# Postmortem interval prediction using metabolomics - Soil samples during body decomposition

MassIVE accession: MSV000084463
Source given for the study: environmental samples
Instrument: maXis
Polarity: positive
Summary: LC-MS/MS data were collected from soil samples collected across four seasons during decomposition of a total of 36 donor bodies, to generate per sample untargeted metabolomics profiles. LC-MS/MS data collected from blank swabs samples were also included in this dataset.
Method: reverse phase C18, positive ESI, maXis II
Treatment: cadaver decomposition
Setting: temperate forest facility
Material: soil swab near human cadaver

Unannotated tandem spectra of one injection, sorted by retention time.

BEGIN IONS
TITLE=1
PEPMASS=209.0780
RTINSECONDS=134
116.9579 3
149.0441 10
149.0606 8
149.0869 4
165.0796 1
179.0400 4
181.0867 5
200.2550 3
209.0757 100
END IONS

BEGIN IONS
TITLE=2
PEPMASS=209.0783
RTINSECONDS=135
105.0322 4
123.0427 8
149.0610 4
151.0426 3
163.0295 6
166.0485 4
175.1215 7
178.0714 5
179.0266 7
181.0727 4
193.0583 4
194.0188 7
194.0597 14
209.0776 100
END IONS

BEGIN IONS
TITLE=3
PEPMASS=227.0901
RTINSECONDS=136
125.0443 7
127.0760 11
149.0651 9
152.0475 8
162.1343 7
163.0409 6
165.0868 9
166.0349 11
167.0455 23
167.0719 82
168.0736 10
169.1114 10
176.0316 9
177.9957 9
178.0596 34
178.1003 10
182.0641 11
185.9216 10
193.1305 7
195.0490 7
195.0702 35
199.1080 7
209.0771 31
209.1072 13
209.1526 8
211.0290 7
211.1396 12
227.0880 100
END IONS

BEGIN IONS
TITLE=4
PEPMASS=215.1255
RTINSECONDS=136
109.0734 13
125.1001 10
155.0562 11
198.2348 3
215.1232 100
END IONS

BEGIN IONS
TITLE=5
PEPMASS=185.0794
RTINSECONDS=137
93.0733 8
95.0881 12
125.0568 11
153.0565 15
154.0545 9
155.0445 12
160.9653 8
166.0841 6
170.0387 6
185.0776 100
END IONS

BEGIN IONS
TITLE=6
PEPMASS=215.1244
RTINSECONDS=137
115.0776 10
167.9825 5
179.1068 11
182.0865 11
190.9651 9
196.1005 7
197.0945 9
215.1222 100
END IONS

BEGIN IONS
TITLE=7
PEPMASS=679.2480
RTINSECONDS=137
337.1027 44
338.0965 11
365.1351 100
366.1027 5
366.1381 22
367.1317 6
END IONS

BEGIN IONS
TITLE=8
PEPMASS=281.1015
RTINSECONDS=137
95.0745 32
129.0686 49
153.0587 49
154.0632 50
159.1129 57
161.0013 57
167.1460 53
179.1442 71
181.1043 36
184.0709 38
186.1078 37
187.0674 33
191.1746 55
199.1725 72
205.1052 30
210.0107 31
220.1090 36
241.1453 37
244.0985 41
246.1194 49
247.2260 33
251.1112 30
261.0276 37
263.0291 29
264.2251 34
265.1450 30
279.0980 55
281.0974 100
END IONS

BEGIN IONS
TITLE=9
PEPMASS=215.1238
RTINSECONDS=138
151.1071 9
157.0921 9
163.1051 12
178.0932 15
181.0882 10
181.1178 10
197.0794 14
197.1157 19
199.0675 8
199.1371 19
202.0846 20
215.1267 100
END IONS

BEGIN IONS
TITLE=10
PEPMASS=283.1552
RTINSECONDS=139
109.0136 38
109.1041 52
123.1231 29
135.0928 21
139.0831 20
151.0433 21
153.1230 26
163.1435 34
167.1506 31
171.0777 23
181.0448 20
183.0397 28
185.1207 24
185.1482 22
188.1203 29
191.0643 39
191.1730 28
199.2040 21
222.9960 26
230.0049 22
261.0849 23
265.0270 19
265.1076 32
265.1339 88
265.2381 58
266.2593 36
281.0522 22
281.1327 100
END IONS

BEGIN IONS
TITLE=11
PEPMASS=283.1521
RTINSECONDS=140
98.1050 14
105.0706 13
106.0353 11
125.0933 14
125.1330 14
127.0905 12
129.0981 14
160.9933 17
165.0830 11
183.0595 16
186.9944 16
187.0632 11
195.1796 14
197.1485 13
207.0730 12
221.1042 14
231.0477 12
236.1040 12
242.0737 12
245.0331 13
247.2220 11
249.1138 14
257.1353 14
265.2572 24
266.0717 11
281.1252 20
281.1428 18
283.1537 100
END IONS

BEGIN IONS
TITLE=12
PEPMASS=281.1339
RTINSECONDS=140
115.0671 30
123.1202 26
129.0531 27
137.0640 17
161.1262 18
167.0730 20
167.1371 30
169.0663 19
181.1608 17
205.0598 20
217.1678 14
223.0969 18
233.1273 22
237.0768 28
245.1060 14
247.2418 38
251.0900 25
257.0163 17
262.1423 13
263.1481 14
265.1402 17
265.2459 97
273.1065 10
277.0126 20
279.1944 26
281.1353 100
END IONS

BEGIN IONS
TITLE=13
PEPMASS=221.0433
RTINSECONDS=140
105.0372 86
135.0606 65
179.0616 63
184.1382 86
193.0225 100
END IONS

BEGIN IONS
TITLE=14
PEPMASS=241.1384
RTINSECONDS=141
101.0232 5
113.0590 5
120.9747 6
126.0413 7
126.0519 7
135.0064 6
165.0957 7
167.1090 6
179.0923 6
181.0641 9
181.1217 5
183.0658 7
189.1326 7
194.0791 7
200.9758 3
205.1281 7
207.1216 5
207.1374 4
207.1608 2
211.1134 2
222.1134 3
223.0725 3
223.1060 5
223.1287 7
225.1485 6
229.9811 4
239.1116 4
241.1402 100
END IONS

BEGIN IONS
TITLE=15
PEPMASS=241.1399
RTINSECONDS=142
97.0692 7
101.0592 7
111.0710 4
113.0605 5
121.1017 5
125.0607 5
137.1004 7
139.0749 3
153.0948 5
155.1098 5
161.0843 4
161.1044 5
163.0300 4
179.0928 2
181.0762 8
189.0854 4
194.1091 1
195.0809 1
205.1046 3
207.1038 7
207.1339 4
208.0902 6
223.1088 6
225.1040 4
231.0521 5
241.1393 100
END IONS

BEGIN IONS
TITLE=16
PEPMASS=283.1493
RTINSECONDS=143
83.0485 7
83.0742 6
85.0885 8
161.0001 9
165.0941 7
167.0933 8
178.9706 5
185.1591 10
195.1645 9
205.1188 6
215.0115 5
218.0322 6
223.1294 8
239.0972 7
241.0288 7
247.0863 5
247.1374 11
247.2083 6
247.2421 20
249.1532 8
263.1544 6
265.0967 7
265.1371 31
265.2476 11
266.1511 7
281.0915 6
281.1423 24
283.1479 100
END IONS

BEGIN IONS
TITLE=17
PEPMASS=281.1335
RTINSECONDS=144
105.0347 14
123.1114 7
124.0877 9
163.1316 9
165.0319 7
173.1323 11
177.0963 7
177.9781 8
189.9773 6
193.0847 8
203.0499 8
204.0434 14
205.0511 13
213.1112 8
217.0585 7
222.0640 6
237.1542 8
241.1077 7
244.2011 6
247.2418 7
250.0869 6
253.9973 7
259.0341 7
265.1191 7
265.1523 15
279.0860 25
279.1348 7
281.1332 100
END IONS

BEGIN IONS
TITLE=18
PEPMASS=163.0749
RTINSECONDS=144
105.0349 43
111.5042 5
163.0727 100
END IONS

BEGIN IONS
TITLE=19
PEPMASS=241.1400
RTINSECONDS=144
99.0435 49
102.8943 16
113.0561 59
125.0943 45
133.1022 30
135.0512 27
139.0700 48
143.0917 45
143.1090 23
151.1116 34
159.1140 50
163.0758 38
163.1142 36
166.0976 37
169.0685 35
177.1005 42
181.0806 58
189.0978 15
197.0776 32
207.0529 40
207.1405 71
207.9788 12
217.0587 39
223.1247 100
225.1521 39
234.9766 35
END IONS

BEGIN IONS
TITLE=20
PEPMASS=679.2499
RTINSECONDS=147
337.1011 49
338.1009 7
365.0645 11
365.1332 100
366.0889 5
366.1345 23
END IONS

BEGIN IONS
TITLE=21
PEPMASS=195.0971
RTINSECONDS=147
105.0351 8
169.0591 9
195.0965 100
END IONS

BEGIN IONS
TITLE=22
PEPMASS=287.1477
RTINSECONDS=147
85.1002 11
117.9160 5
154.9621 9
163.0744 21
167.0302 7
167.0705 42
168.0789 13
169.0770 13
193.0827 9
195.0824 22
199.0892 7
211.0846 14
211.1275 7
212.0900 16
213.1141 100
214.1078 20
215.0212 10
239.0877 6
245.0703 14
250.1585 7
268.1277 8
285.0535 15
285.1640 8
287.1483 21
END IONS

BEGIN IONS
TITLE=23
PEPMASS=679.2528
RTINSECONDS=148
337.0999 55
338.0965 7
365.0384 4
365.1323 100
366.1325 23
367.1459 4
END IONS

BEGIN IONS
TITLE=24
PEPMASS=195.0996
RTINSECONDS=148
105.0715 71
121.0760 64
149.0807 21
149.0996 67
159.0653 91
177.0715 100
178.0846 88
180.0791 62
END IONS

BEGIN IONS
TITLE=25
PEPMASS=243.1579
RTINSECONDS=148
91.9836 20
93.0648 30
99.0489 18
109.0626 22
111.0269 20
115.0752 23
123.0455 25
127.1152 24
137.0929 24
140.0440 19
141.0927 21
143.1098 63
144.1107 26
149.0924 19
151.0715 21
153.0511 25
164.1002 18
179.1356 26
198.0891 20
206.1285 21
207.1405 100
208.1311 25
209.1284 18
215.0614 30
225.1250 47
225.1441 39
226.1402 48
227.1017 36
END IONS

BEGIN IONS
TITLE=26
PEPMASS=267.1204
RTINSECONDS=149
93.0731 8
107.0495 8
120.0851 5
125.0959 8
143.1078 6
159.0757 9
171.0803 12
174.0408 7
182.0759 8
185.1183 6
187.0672 10
189.0834 8
191.0780 12
191.1090 9
201.0662 7
207.0488 14
209.1141 8
223.0766 7
229.0283 6
232.1152 6
233.1090 7
238.0430 7
249.1077 100
250.1140 23
251.0851 5
251.2033 6
265.1365 10
265.2186 7
END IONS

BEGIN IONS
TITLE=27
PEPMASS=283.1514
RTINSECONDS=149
95.0482 2
97.0291 2
105.0316 1
107.0882 2
111.0859 1
121.0716 1
139.0702 1
143.1120 2
165.0991 1
177.1295 1
178.9917 2
197.0943 1
239.1785 2
241.0883 1
244.0563 1
247.2439 2
249.1082 2
259.0914 2
264.1764 1
265.0809 1
265.1354 12
265.1808 1
265.2300 2
265.2542 4
266.1330 2
281.0866 2
281.1367 11
283.1499 100
END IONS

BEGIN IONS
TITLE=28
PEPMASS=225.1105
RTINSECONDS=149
94.0725 15
99.0282 10
101.0626 13
105.0596 12
107.0881 27
108.0411 14
111.0745 13
119.0955 13
123.0439 7
123.0829 31
125.0965 21
138.0983 14
139.0732 13
143.1006 14
149.0590 12
167.1146 10
168.1066 11
181.0523 12
188.1074 12
197.0393 7
207.0873 8
207.1317 31
209.1027 14
225.1067 100
END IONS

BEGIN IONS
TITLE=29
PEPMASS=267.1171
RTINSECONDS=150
107.0859 12
149.0932 15
155.1080 11
158.1281 19
159.0524 12
160.9877 12
162.0789 13
168.0596 23
169.0762 14
173.0935 11
177.0047 13
187.0541 18
188.0715 12
190.1326 12
191.1460 13
193.1330 13
207.0718 11
218.0964 16
225.0840 11
231.1275 15
234.0960 15
249.0420 16
249.1117 100
250.0963 36
255.0945 17
265.1144 18
265.2604 16
267.1205 78
END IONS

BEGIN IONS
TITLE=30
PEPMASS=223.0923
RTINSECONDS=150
135.0868 15
139.0787 22
146.9515 19
163.1083 13
176.0836 21
176.1105 15
179.0773 21
179.0971 32
181.0639 7
205.0958 19
208.7779 4
210.8853 9
219.0572 4
223.0938 100
END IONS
